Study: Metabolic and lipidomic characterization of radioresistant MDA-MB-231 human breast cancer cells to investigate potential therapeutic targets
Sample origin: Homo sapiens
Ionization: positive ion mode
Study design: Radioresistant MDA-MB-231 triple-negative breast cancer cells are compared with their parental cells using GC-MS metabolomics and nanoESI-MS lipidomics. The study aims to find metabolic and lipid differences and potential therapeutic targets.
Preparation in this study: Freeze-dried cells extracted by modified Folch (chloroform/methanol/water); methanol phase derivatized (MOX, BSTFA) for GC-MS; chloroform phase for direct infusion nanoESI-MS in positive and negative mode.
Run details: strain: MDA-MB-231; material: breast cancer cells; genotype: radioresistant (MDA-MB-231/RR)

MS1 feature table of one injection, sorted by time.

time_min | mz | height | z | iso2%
0.60 | 595.9 | 2.7e4 | - | -
0.60 | 677.1 | 2.4e4 | - | -
0.60 | 809.7 | 2.2e4 | - | -
0.60 | 617.3 | 2.1e4 | - | -
0.60 | 806.6 | 2.1e4 | - | -
0.60 | 896.5 | 2.1e4 | - | -
0.60 | 734.5 | 3.7e4 | - | -
0.60 | 1037.1 | 3.4e4 | - | -
0.60 | 823.0 | 2.9e4 | - | -
0.60 | 632.9 | 2.4e4 | - | -
0.60 | 718.4 | 2.4e4 | - | -
0.60 | 565.2 | 2.1e4 | - | -
0.60 | 1052.7 | 2.0e4 | - | -
0.60 | 1014.5 | 3.8e4 | - | -
0.60 | 832.8 | 3.3e4 | - | -
0.60 | 775.4 | 2.7e4 | 1 | -
0.60 | 776.7 | 2.6e4 | - | -
0.60 | 1033.4 | 2.4e4 | - | -
0.60 | 830.5 | 2.3e4 | - | -
0.60 | 671.0 | 2.3e4 | 1 | -
0.60 | 693.2 | 2.2e4 | - | -
0.60 | 769.5 | 2.0e4 | - | -
0.61 | 746.4 | 3.6e4 | - | -
0.61 | 508.7 | 3.0e4 | - | -
0.61 | 564.1 | 2.5e4 | - | -
0.61 | 807.3 | 2.2e4 | - | -
0.61 | 562.9 | 4.2e4 | - | -
0.61 | 821.2 | 3.3e4 | - | -
0.61 | 532.2 | 3.9e4 | - | -
0.61 | 799.1 | 3.2e4 | - | -
0.61 | 1169.4 | 2.8e4 | - | -
0.61 | 614.9 | 2.7e4 | - | -
0.61 | 896.6 | 2.6e4 | - | -
0.61 | 825.1 | 2.6e4 | - | -
0.61 | 615.3 | 2.5e4 | - | -
0.61 | 598.9 | 2.2e4 | - | -
0.61 | 785.6 | 4.4e4 | - | -
0.61 | 816.5 | 3.6e4 | - | -
0.61 | 811.5 | 2.9e4 | - | -
0.61 | 897.1 | 2.5e4 | - | -
